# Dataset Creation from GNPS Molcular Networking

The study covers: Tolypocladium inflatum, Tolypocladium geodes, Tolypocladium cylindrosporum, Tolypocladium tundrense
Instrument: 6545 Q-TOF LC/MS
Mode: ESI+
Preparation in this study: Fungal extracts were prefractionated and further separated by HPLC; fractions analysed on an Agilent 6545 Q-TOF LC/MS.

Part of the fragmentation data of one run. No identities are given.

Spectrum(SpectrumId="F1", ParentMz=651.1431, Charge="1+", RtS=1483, peak_list=[
    (73.0473,30),
    (81.0697,15),
    (147.0641,34),
    (207.0297,19),
    (221.0835,40),
    (222.0833,30),
    (224.0811,11),
    (281.0518,12),
    (295.1041,26),
    (296.1058,18),
    (341.0157,43),
    (355.0700,78),
    (356.0667,38),
    (357.0683,31),
    (429.0880,100),
    (430.0925,28),
    (431.0876,27),
    (477.0036,19)
])

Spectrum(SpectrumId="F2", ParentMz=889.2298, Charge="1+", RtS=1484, peak_list=[
    (147.0625,3),
    (221.0837,17),
    (222.0875,4),
    (281.0493,11),
    (282.0537,12),
    (283.0451,3),
    (295.1003,12),
    (341.0151,6),
    (342.0137,5),
    (355.0690,55),
    (356.0680,21),
    (357.0654,12),
    (369.1184,3),
    (415.0323,4),
    (429.0873,100),
    (430.0877,29),
    (431.0895,15),
    (432.0880,5)
])

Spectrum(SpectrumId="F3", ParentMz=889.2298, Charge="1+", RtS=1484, peak_list=[
    (73.0464,64),
    (147.0654,25),
    (148.0665,20),
    (207.0308,36),
    (208.0315,12),
    (221.0840,72),
    (222.0830,14),
    (266.9980,51),
    (281.0497,58),
    (282.0491,17),
    (341.0174,100),
    (342.0153,33),
    (343.0165,26),
    (355.0683,60),
    (356.0688,32),
    (357.0678,16),
    (400.9836,15),
    (429.0871,18)
])

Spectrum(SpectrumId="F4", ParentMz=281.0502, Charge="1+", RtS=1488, peak_list=[
    (73.0469,13),
    (74.0459,8),
    (117.0570,6),
    (120.0775,4),
    (170.0958,5),
    (188.1064,4),
    (225.1691,2),
    (226.1030,4),
    (238.1121,2),
    (239.0597,1),
    (248.9884,7),
    (250.1626,1),
    (256.1784,1),
    (265.0184,29),
    (266.0223,6),
    (267.1731,1),
    (268.0175,5),
    (281.0497,100)
])

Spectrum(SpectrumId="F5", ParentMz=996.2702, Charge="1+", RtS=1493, peak_list=[
    (205.0488,1),
    (237.0788,100),
    (238.0795,26),
    (239.0747,7),
    (282.0552,1),
    (311.0980,9),
    (355.0650,2),
    (371.1006,3),
    (372.0975,2),
    (385.1147,2),
    (386.1174,2),
    (459.1350,2),
    (460.1360,2),
    (503.1059,1),
    (519.1395,2),
    (964.2126,2),
    (983.9629,1),
    (996.2682,15)
])

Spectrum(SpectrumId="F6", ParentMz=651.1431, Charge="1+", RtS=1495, peak_list=[
    (73.0468,54),
    (147.0645,19),
    (207.0309,40),
    (221.0827,78),
    (222.0840,35),
    (223.0785,13),
    (281.0521,37),
    (296.1027,15),
    (341.0106,22),
    (342.0218,20),
    (355.0667,40),
    (401.9815,33),
    (429.0864,100),
    (430.0889,53),
    (431.0850,20),
    (432.0944,13),
    (489.0525,23),
    (563.0698,12)
])

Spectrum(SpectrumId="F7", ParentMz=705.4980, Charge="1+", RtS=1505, peak_list=[
    (71.0860,12),
    (197.0383,4),
    (275.2017,2),
    (327.0746,5),
    (418.3655,2),
    (453.2144,11),
    (453.3622,1),
    (495.2577,3),
    (579.3546,11),
    (580.2554,1),
    (580.3642,2),
    (608.3793,1),
    (662.5119,2),
    (705.4990,100)
])

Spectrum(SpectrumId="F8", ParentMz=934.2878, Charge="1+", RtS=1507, peak_list=[
    (83.0584,2),
    (237.0780,100),
    (238.0795,13),
    (239.0768,6),
    (311.0978,2),
    (355.0704,2),
    (370.1174,2),
    (385.1176,2),
    (429.0839,1),
    (445.1133,1),
    (535.1464,2),
    (682.1984,1),
    (706.7095,1),
    (755.2062,2),
    (792.5787,2),
    (934.2821,4)
])

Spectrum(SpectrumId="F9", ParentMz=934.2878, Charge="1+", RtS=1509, peak_list=[
    (163.0592,2),
    (237.0785,100),
    (238.0786,13),
    (239.0754,3),
    (281.0472,2),
    (311.0958,9),
    (312.0996,2),
    (355.0631,2),
    (369.1202,1),
    (371.0987,4),
    (385.1158,5),
    (519.1329,1),
    (607.1705,2),
    (624.1835,1),
    (792.4966,2),
    (815.1987,1),
    (869.7253,1),
    (934.2906,3)
])

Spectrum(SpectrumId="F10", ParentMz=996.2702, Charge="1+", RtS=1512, peak_list=[
    (237.0786,100),
    (238.0785,23),
    (239.0761,10),
    (311.0969,5),
    (312.1005,3),
    (355.0697,2),
    (356.0666,3),
    (371.1008,5),
    (372.1043,2),
    (385.1153,3),
    (386.1123,1),
    (431.0836,1),
    (445.1224,2),
    (460.1350,1),
    (503.1015,1),
    (996.2693,15)
])

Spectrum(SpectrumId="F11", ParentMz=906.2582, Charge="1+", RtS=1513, peak_list=[
    (73.0467,53),
    (147.0647,49),
    (207.0322,39),
    (221.0833,82),
    (222.0841,21),
    (266.9983,20),
    (281.0508,75),
    (282.0521,16),
    (341.0166,93),
    (342.0172,25),
    (343.0163,13),
    (355.0692,100),
    (356.0688,30),
    (357.0678,15),
    (400.9819,13),
    (429.0869,57),
    (430.0884,18),
    (431.0892,16)
])

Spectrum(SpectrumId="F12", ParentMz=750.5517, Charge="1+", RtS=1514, peak_list=[
    (133.0473,5),
    (281.1132,2),
    (430.3695,8),
    (446.8598,6),
    (453.2144,3),
    (473.4088,4),
    (530.9651,5),
    (579.3516,6),
    (688.5496,1),
    (705.5002,100),
    (705.9191,4),
    (706.2054,3),
    (706.5005,58),
    (707.4526,3),
    (707.5056,7),
    (728.3175,3),
    (747.4453,1),
    (750.5508,12)
])

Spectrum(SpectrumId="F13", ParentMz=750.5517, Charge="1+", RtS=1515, peak_list=[
    (165.0485,4),
    (280.2303,5),
    (501.3309,5),
    (579.3609,4),
    (589.5424,5),
    (614.9935,5),
    (705.3467,7),
    (705.4969,100),
    (705.8638,3),
    (706.4981,54),
    (707.3602,2),
    (707.4341,2),
    (707.5079,29),
    (708.4974,2),
    (719.5378,2),
    (723.3182,5),
    (735.5651,5),
    (750.5482,13)
])

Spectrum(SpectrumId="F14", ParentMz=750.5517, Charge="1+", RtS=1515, peak_list=[
    (82.0654,10),
    (194.1545,5),
    (201.1243,25),
    (327.0772,22),
    (328.0810,18),
    (453.2155,56),
    (453.3698,2),
    (454.2152,8),
    (473.2958,16),
    (546.8490,9),
    (579.2722,3),
    (579.3622,41),
    (580.3569,17),
    (651.5559,6),
    (705.4985,64),
    (705.7531,4),
    (706.5011,100),
    (707.1292,5)
])

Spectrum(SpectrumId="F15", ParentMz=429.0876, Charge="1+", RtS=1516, peak_list=[
    (73.0479,18),
    (75.0421,12),
    (95.0850,6),
    (107.9680,10),
    (135.1141,23),
    (147.0655,26),
    (155.0879,12),
    (158.9626,4),
    (182.0788,5),
    (226.9495,6),
    (261.9397,6),
    (324.9852,3),
    (341.0164,100),
    (342.0193,13),
    (343.0132,5),
    (429.0817,19)
])

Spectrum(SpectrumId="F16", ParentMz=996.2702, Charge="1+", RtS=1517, peak_list=[
    (163.0589,2),
    (237.0786,100),
    (238.0794,16),
    (239.0761,13),
    (241.0760,2),
    (281.0547,1),
    (311.0966,10),
    (312.0982,2),
    (313.0957,2),
    (341.0152,2),
    (355.0704,2),
    (371.0995,5),
    (429.0860,5),
    (459.1377,1),
    (460.1358,2),
    (504.1087,2),
    (534.1509,3),
    (996.2690,10)
])

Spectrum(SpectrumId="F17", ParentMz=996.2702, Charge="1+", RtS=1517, peak_list=[
    (163.0600,2),
    (207.0283,2),
    (221.0831,2),
    (237.0781,100),
    (238.0791,22),
    (239.0756,10),
    (240.0775,1),
    (281.0478,5),
    (282.0504,1),
    (295.1026,1),
    (311.0945,12),
    (314.0972,1),
    (341.0173,2),
    (355.0680,3),
    (356.0722,2),
    (400.9808,1),
    (415.0369,1),
    (429.0841,4)
])

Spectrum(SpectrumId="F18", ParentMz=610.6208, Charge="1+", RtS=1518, peak_list=[
    (74.0938,11),
    (88.0744,15),
    (155.1063,14),
    (263.2344,5),
    (281.2941,5),
    (282.2760,17),
    (310.3061,10),
    (342.2483,5),
    (347.8884,8),
    (355.0694,6),
    (372.3659,14),
    (471.3567,7),
    (565.5640,100),
    (566.1848,10),
    (566.5627,36),
    (567.5694,27),
    (572.2316,9),
    (597.4661,6)
])

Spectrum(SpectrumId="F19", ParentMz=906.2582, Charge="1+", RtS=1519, peak_list=[
    (207.0300,5),
    (221.0845,25),
    (222.0853,7),
    (281.0497,22),
    (295.1014,10),
    (341.0152,10),
    (355.0692,83),
    (356.0690,23),
    (357.0688,10),
    (369.1215,10),
    (415.0334,10),
    (429.0875,100),
    (430.0880,40),
    (431.0889,19),
    (432.0830,8),
    (503.0997,8),
    (577.1213,5),
    (906.2578,48)
])

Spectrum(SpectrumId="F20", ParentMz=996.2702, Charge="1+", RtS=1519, peak_list=[
    (73.0457,2),
    (224.0897,3),
    (237.0782,100),
    (238.0795,16),
    (239.0774,6),
    (281.0477,1),
    (311.0967,8),
    (312.0991,3),
    (313.0948,1),
    (355.0718,3),
    (357.0632,1),
    (371.0980,5),
    (429.0868,4),
    (430.0909,2),
    (520.1324,1),
    (587.6484,1),
    (792.7009,1),
    (996.2709,16)
])

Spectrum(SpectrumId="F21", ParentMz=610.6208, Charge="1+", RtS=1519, peak_list=[
    (281.2916,5),
    (282.2791,4),
    (283.2740,4),
    (299.3038,15),
    (300.3099,9),
    (309.3263,13),
    (310.3112,5),
    (327.3351,10),
    (354.3720,7),
    (355.0693,3),
    (385.3858,11),
    (415.2927,4),
    (509.4015,18),
    (565.5649,100),
    (566.2017,4),
    (566.5715,62),
    (567.5746,18),
    (594.4191,4)
])

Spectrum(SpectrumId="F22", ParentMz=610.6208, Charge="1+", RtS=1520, peak_list=[
    (149.1346,11),
    (169.0998,9),
    (256.2589,21),
    (261.1662,6),
    (266.9974,20),
    (281.2910,9),
    (282.2793,57),
    (283.2613,31),
    (283.2784,16),
    (284.2809,27),
    (300.3087,14),
    (309.3261,13),
    (310.3099,100),
    (311.3127,26),
    (327.3386,9),
    (444.2951,8),
    (592.9597,8),
    (610.6270,6)
])

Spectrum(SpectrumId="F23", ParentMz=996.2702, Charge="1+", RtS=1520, peak_list=[
    (237.0779,100),
    (238.0796,23),
    (239.0764,6),
    (283.0484,3),
    (311.0957,6),
    (341.0192,1),
    (372.1057,1),
    (385.1172,4),
    (388.1207,2),
    (429.0883,1),
    (431.0832,2),
    (459.1385,2),
    (460.1272,2),
    (503.1006,5),
    (504.1037,1),
    (608.1663,1),
    (996.2746,11)
])

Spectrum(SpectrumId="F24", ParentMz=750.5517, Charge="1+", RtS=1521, peak_list=[
    (195.1347,6),
    (198.9550,5),
    (343.2389,3),
    (437.4172,3),
    (579.3612,11),
    (583.8770,11),
    (593.4910,8),
    (610.6982,4),
    (667.8909,8),
    (705.4947,100),
    (705.6169,6),
    (706.5044,36),
    (706.7319,4),
    (707.5031,13),
    (708.5067,3),
    (732.7037,4),
    (735.6093,3),
    (750.5559,13)
])

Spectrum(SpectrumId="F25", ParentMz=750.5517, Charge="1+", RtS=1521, peak_list=[
    (71.0865,5),
    (90.9752,18),
    (217.1904,11),
    (319.2225,16),
    (327.0756,27),
    (453.2162,88),
    (456.1409,8),
    (480.7875,13),
    (579.3610,77),
    (580.3320,6),
    (580.3635,44),
    (678.4421,15),
    (705.4978,100),
    (706.4969,19),
    (706.8525,15),
    (707.5065,19),
    (717.5820,26)
])

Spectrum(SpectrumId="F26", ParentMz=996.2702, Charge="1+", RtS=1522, peak_list=[
    (163.0592,4),
    (190.0942,3),
    (208.0649,2),
    (237.0779,100),
    (238.0767,11),
    (239.0764,7),
    (311.0965,8),
    (312.0975,4),
    (355.0701,6),
    (371.0951,4),
    (385.1158,3),
    (387.1203,2),
    (504.1131,2),
    (609.1682,2),
    (692.8066,2),
    (952.6586,2),
    (958.9540,2),
    (996.2641,21)
])

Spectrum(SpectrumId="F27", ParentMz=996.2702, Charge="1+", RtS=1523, peak_list=[
    (73.0462,14),
    (87.0443,2),
    (89.0422,2),
    (147.0648,7),
    (163.0616,1),
    (207.0296,9),
    (207.0679,6),
    (237.0504,2),
    (237.0786,100),
    (238.0788,21),
    (239.0763,8),
    (240.0809,2),
    (249.8614,2),
    (266.9990,2),
    (281.0472,3),
    (311.0970,2),
    (341.0164,6),
    (342.0222,2)
])

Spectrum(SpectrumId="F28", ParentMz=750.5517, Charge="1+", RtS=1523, peak_list=[
    (226.9462,18),
    (235.0097,15),
    (448.0728,11),
    (537.2454,28),
    (564.3694,28),
    (565.5588,34),
    (599.6765,4),
    (705.4968,100),
    (706.4548,2),
    (706.5037,85),
    (707.5102,19),
    (708.2847,7),
    (708.4882,7),
    (750.5463,18)
])

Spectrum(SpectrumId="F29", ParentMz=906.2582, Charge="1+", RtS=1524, peak_list=[
    (73.0455,7),
    (207.0301,6),
    (221.0836,22),
    (266.9991,6),
    (281.0505,19),
    (296.0999,6),
    (341.0143,11),
    (355.0685,51),
    (356.0690,14),
    (357.0668,10),
    (369.1222,6),
    (429.0880,100),
    (430.0877,30),
    (431.0839,16),
    (432.0870,8),
    (577.1258,6),
    (596.3864,7),
    (906.2552,42)
])

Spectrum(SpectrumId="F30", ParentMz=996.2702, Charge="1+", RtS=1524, peak_list=[
    (163.0592,1),
    (237.0785,100),
    (238.0782,22),
    (238.1256,1),
    (239.0775,10),
    (240.0763,1),
    (281.0565,3),
    (297.0466,2),
    (311.0967,6),
    (355.0670,6),
    (371.1023,6),
    (667.1324,3),
    (728.1601,1),
    (996.2664,14)
])

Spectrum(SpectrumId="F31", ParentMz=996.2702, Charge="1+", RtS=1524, peak_list=[
    (71.0856,2),
    (73.0469,5),
    (85.1015,3),
    (89.0398,2),
    (147.0660,7),
    (207.0686,4),
    (221.0819,4),
    (222.0475,2),
    (237.0784,100),
    (238.0797,23),
    (239.0767,13),
    (281.0505,9),
    (282.0470,3),
    (311.0931,2),
    (312.0977,2),
    (341.0168,3),
    (342.0114,2),
    (785.2549,4)
])

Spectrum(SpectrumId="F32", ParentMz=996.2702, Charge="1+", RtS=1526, peak_list=[
    (73.0472,3),
    (237.0783,100),
    (238.0798,15),
    (239.0770,10),
    (283.0509,4),
    (311.0967,9),
    (312.0985,6),
    (313.0876,4),
    (342.0231,3),
    (355.0642,3),
    (387.1082,8),
    (459.1357,5),
    (533.1518,4),
    (593.1426,3),
    (595.1492,3),
    (863.1599,5),
    (972.2748,3),
    (996.2662,18)
])

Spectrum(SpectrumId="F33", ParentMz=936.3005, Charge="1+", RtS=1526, peak_list=[
    (207.0330,3),
    (226.9507,2),
    (237.0785,100),
    (238.0798,16),
    (239.0789,20),
    (311.0951,9),
    (356.0657,5),
    (386.0068,2),
    (429.0865,3),
    (459.1304,4),
    (682.1995,1),
    (714.4111,3),
    (724.8636,3),
    (919.9503,3),
    (936.2964,14)
])

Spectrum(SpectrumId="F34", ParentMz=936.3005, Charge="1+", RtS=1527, peak_list=[
    (73.0458,15),
    (131.0665,3),
    (147.0664,4),
    (148.0668,2),
    (163.0589,2),
    (207.0664,2),
    (209.0633,4),
    (216.9243,3),
    (221.0856,4),
    (222.0830,2),
    (237.0784,100),
    (237.7588,2),
    (237.9004,2),
    (238.0791,11),
    (239.0780,10),
    (281.0487,10),
    (282.0466,2),
    (312.0978,2)
])

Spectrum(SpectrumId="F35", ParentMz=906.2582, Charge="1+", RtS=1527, peak_list=[
    (207.0324,27),
    (222.0823,11),
    (277.1614,9),
    (281.0508,26),
    (295.1007,11),
    (341.0179,11),
    (355.0684,100),
    (356.0663,24),
    (357.0757,10),
    (369.1219,23),
    (400.9801,9),
    (429.0861,98),
    (430.0889,55),
    (431.0842,21),
    (503.1104,15),
    (577.1276,9),
    (637.0964,16),
    (906.2565,41)
])

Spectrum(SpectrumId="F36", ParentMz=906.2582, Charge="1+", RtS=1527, peak_list=[
    (73.0472,31),
    (147.0632,24),
    (207.0324,20),
    (221.0840,84),
    (266.9972,19),
    (281.0498,72),
    (282.0461,10),
    (326.9630,16),
    (341.0161,100),
    (342.0158,12),
    (355.0685,97),
    (356.0712,30),
    (357.0692,10),
    (358.0689,9),
    (415.0339,18),
    (429.0869,25),
    (430.0873,18),
    (431.0840,11)
])

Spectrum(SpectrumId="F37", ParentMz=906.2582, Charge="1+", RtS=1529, peak_list=[
    (71.0836,14),
    (73.0466,65),
    (74.0459,14),
    (147.0651,36),
    (194.1513,12),
    (207.0319,52),
    (208.0295,12),
    (221.0838,90),
    (222.0870,17),
    (281.0510,28),
    (295.1000,14),
    (341.0155,86),
    (342.0156,16),
    (355.0699,100),
    (415.0357,13),
    (429.0861,31),
    (430.0859,18),
    (431.0822,12)
])

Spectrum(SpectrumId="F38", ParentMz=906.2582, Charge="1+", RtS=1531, peak_list=[
    (148.0668,6),
    (207.0281,7),
    (209.0278,6),
    (221.0824,46),
    (281.0495,51),
    (282.0524,8),
    (295.0990,6),
    (341.0221,9),
    (355.0661,100),
    (371.1004,15),
    (429.0879,88),
    (430.0891,56),
    (431.0852,17),
    (433.0779,11),
    (503.1002,23),
    (577.1094,8),
    (889.2403,18),
    (906.2593,57)
])

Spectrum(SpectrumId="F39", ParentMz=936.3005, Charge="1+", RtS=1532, peak_list=[
    (199.1450,14),
    (222.0777,11),
    (237.0779,100),
    (238.0807,26),
    (238.2813,4),
    (239.0794,11),
    (283.0429,11),
    (311.0979,2),
    (371.4272,5),
    (385.1117,19),
    (388.1877,3),
    (430.9104,15),
    (521.1379,4),
    (607.1688,10),
    (794.2076,11),
    (905.2599,3),
    (912.3353,4),
    (936.3088,2)
])

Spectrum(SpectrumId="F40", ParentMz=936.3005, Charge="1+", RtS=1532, peak_list=[
    (89.0389,9),
    (184.8859,15),
    (193.0617,14),
    (207.0336,9),
    (207.0689,9),
    (208.0295,8),
    (208.0705,7),
    (221.0793,9),
    (221.7406,8),
    (237.0777,100),
    (238.0790,21),
    (239.0750,45),
    (281.0467,7),
    (312.0971,3),
    (341.0215,14),
    (876.6315,1),
    (919.7502,7)
])

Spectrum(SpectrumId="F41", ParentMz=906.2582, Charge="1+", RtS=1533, peak_list=[
    (281.0474,12),
    (295.1102,5),
    (298.1024,11),
    (341.0149,7),
    (355.0684,46),
    (355.7506,5),
    (357.0644,27),
    (415.0267,6),
    (429.0878,100),
    (430.0905,21),
    (431.0846,7),
    (432.0841,16),
    (503.1065,6),
    (504.0968,5),
    (605.5568,6),
    (845.1550,6),
    (890.2178,5),
    (906.2562,35)
])

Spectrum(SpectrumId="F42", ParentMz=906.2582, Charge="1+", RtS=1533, peak_list=[
    (73.0470,25),
    (147.0657,37),
    (207.0306,15),
    (221.0840,69),
    (266.9996,18),
    (281.0483,61),
    (282.0507,14),
    (295.1038,38),
    (341.0162,99),
    (342.0129,24),
    (355.0693,100),
    (356.0748,22),
    (357.0670,33),
    (400.9818,21),
    (429.0865,30),
    (431.0825,19),
    (489.0523,13),
    (625.2377,15)
])

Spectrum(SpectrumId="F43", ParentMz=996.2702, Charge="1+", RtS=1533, peak_list=[
    (181.2169,11),
    (237.0779,100),
    (238.0526,5),
    (238.0764,25),
    (239.0716,20),
    (240.0751,10),
    (313.0958,4),
    (355.0632,12),
    (373.0941,6),
    (430.0811,5),
    (487.5921,7),
    (503.5424,4),
    (608.1221,6),
    (608.1589,12),
    (650.7004,7),
    (928.5200,8),
    (964.2117,17),
    (996.2716,37)
])

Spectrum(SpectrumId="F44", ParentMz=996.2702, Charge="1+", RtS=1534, peak_list=[
    (73.0450,9),
    (74.0458,10),
    (163.0598,7),
    (207.0683,6),
    (221.0787,2),
    (226.9515,4),
    (237.0779,100),
    (237.9166,3),
    (238.0811,17),
    (239.0774,19),
    (260.1089,2),
    (281.0488,22),
    (311.0984,15),
    (312.0979,14),
    (313.0945,7),
    (429.0814,4),
    (430.0917,4),
    (639.5247,2)
])

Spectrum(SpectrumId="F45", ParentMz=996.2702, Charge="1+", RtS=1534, peak_list=[
    (73.0446,10),
    (222.0850,5),
    (224.0253,2),
    (237.0779,100),
    (238.0421,2),
    (238.0786,29),
    (239.0767,11),
    (240.0835,3),
    (267.0021,2),
    (281.0504,5),
    (312.0925,2),
    (326.9871,2),
    (342.0124,11),
    (343.0115,4),
    (356.0656,4),
    (384.2087,5),
    (668.3028,5),
    (937.5101,3)
])

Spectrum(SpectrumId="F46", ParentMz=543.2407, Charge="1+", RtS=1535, peak_list=[
    (233.1490,10),
    (245.1268,4),
    (272.8729,3),
    (312.8226,5),
    (469.3309,10),
    (473.3483,7),
    (540.3817,6),
    (543.2391,100)
])

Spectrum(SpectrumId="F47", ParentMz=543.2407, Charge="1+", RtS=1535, peak_list=[
    (64.9771,7),
    (130.0618,27),
    (223.0659,42),
    (236.0748,28),
    (277.1131,12),
    (295.1953,34),
    (314.1331,21),
    (324.1400,14),
    (339.1501,27),
    (351.1217,77),
    (374.8181,84),
    (387.2437,18),
    (397.1722,26),
    (415.1815,100),
    (416.1791,31),
    (482.2505,35),
    (528.4778,48)
])

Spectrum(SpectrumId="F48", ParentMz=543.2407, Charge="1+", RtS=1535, peak_list=[
    (89.0058,38),
    (115.0537,94),
    (141.0205,35),
    (164.0677,47),
    (315.2335,5),
    (323.0294,13),
    (328.0877,100),
    (417.1995,40)
])

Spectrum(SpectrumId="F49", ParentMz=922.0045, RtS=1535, peak_list=[
    (234.0039,3),
    (727.8112,13),
    (922.0045,100)
])

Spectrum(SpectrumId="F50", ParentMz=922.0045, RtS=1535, peak_list=[
    (106.9655,1),
    (134.1119,5),
    (592.8204,6),
    (625.4000,8),
    (666.1840,3),
    (770.4556,5),
    (789.9944,1),
    (915.5955,13),
    (922.0065,100)
])

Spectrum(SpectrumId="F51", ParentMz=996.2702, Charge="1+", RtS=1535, peak_list=[
    (73.0480,18),
    (237.0768,100),
    (238.0832,23),
    (239.0705,10),
    (296.1025,20),
    (371.0969,23),
    (382.2549,5),
    (430.0877,24),
    (503.1064,5),
    (520.1386,9),
    (535.1534,5),
    (681.1925,7),
    (707.7207,4),
    (746.8907,5),
    (996.2593,12)
])

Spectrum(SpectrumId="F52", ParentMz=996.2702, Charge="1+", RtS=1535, peak_list=[
    (73.0455,5),
    (169.0280,10),
    (237.0780,100),
    (238.0761,16),
    (239.0806,2),
    (281.0491,2),
    (311.0932,3),
    (312.0978,3),
    (342.0167,4),
    (355.0716,4),
    (356.0725,5),
    (385.1145,4),
    (416.0296,5),
    (429.0818,10),
    (504.1078,3),
    (666.6954,3),
    (741.4687,3),
    (754.7530,2)
])

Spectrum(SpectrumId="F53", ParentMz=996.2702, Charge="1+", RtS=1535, peak_list=[
    (73.0471,14),
    (86.0604,4),
    (87.0437,11),
    (163.0589,3),
    (179.1506,7),
    (207.0680,6),
    (221.0843,8),
    (222.0822,4),
    (237.0789,100),
    (238.0816,21),
    (239.0728,6),
    (253.1510,4),
    (281.0498,2),
    (341.0174,3),
    (342.0132,5),
    (356.1263,4),
    (456.1536,3),
    (483.8857,5)
])

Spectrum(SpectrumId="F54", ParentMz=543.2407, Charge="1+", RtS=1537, peak_list=[
    (59.0591,2),
    (87.0432,22),
    (336.9139,8),
    (352.1842,4),
    (422.9569,40),
    (475.3814,10),
    (477.7348,22),
    (543.2402,100)
])

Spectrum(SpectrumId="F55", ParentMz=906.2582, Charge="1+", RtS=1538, peak_list=[
    (73.0448,37),
    (207.0307,12),
    (221.0832,96),
    (223.0786,12),
    (259.2131,19),
    (281.0511,49),
    (282.0488,42),
    (324.9861,20),
    (341.0173,100),
    (343.0080,15),
    (355.0700,56),
    (356.0697,29),
    (358.0717,14),
    (415.0313,14),
    (417.0328,12),
    (429.0915,28),
    (431.0834,18),
    (878.2908,29)
])

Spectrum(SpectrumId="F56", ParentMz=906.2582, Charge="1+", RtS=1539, peak_list=[
    (73.0454,9),
    (207.0314,36),
    (210.0296,12),
    (221.0816,46),
    (223.0809,15),
    (281.0482,17),
    (282.0509,15),
    (341.0147,51),
    (342.0162,26),
    (355.0713,100),
    (356.0663,25),
    (357.0758,9),
    (403.9722,12),
    (415.0315,7),
    (416.0336,13),
    (429.0885,45),
    (430.0910,10),
    (755.5575,8)
])

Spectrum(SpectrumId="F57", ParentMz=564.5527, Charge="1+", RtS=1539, peak_list=[
    (57.0713,11),
    (67.0531,3),
    (71.0850,26),
    (86.0603,5),
    (89.0584,13),
    (96.0871,8),
    (97.1028,7),
    (124.0766,4),
    (281.2924,16),
    (282.2788,100),
    (283.2789,3),
    (284.2882,3),
    (309.3234,6),
    (310.3091,88),
    (311.3125,12),
    (312.3191,9),
    (329.8661,6),
    (466.4492,5)
])

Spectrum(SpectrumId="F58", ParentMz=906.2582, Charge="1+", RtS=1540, peak_list=[
    (125.1312,22),
    (221.0803,74),
    (223.0825,29),
    (281.0543,26),
    (295.1024,27),
    (296.0951,22),
    (341.0157,50),
    (355.0695,100),
    (356.0687,35),
    (429.0865,47),
    (430.0948,14),
    (431.0836,44),
    (563.0817,11),
    (579.1234,11),
    (651.1389,12),
    (700.0057,14),
    (841.4797,38),
    (906.2477,65)
])

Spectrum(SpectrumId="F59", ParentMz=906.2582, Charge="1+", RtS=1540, peak_list=[
    (73.0471,64),
    (176.0586,32),
    (194.1544,20),
    (209.0276,29),
    (221.0837,18),
    (222.0855,60),
    (223.0837,33),
    (281.0513,56),
    (283.0415,43),
    (295.0985,20),
    (341.0155,77),
    (342.0177,23),
    (355.0665,100),
    (357.0636,25),
    (401.9820,19),
    (429.0896,37),
    (563.0815,19),
    (696.5089,21)
])

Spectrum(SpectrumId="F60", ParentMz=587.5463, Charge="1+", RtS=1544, peak_list=[
    (196.9146,12),
    (215.0652,15),
    (351.7309,9),
    (469.1775,14),
    (469.1995,4),
    (480.7406,3),
    (587.5427,100)
])
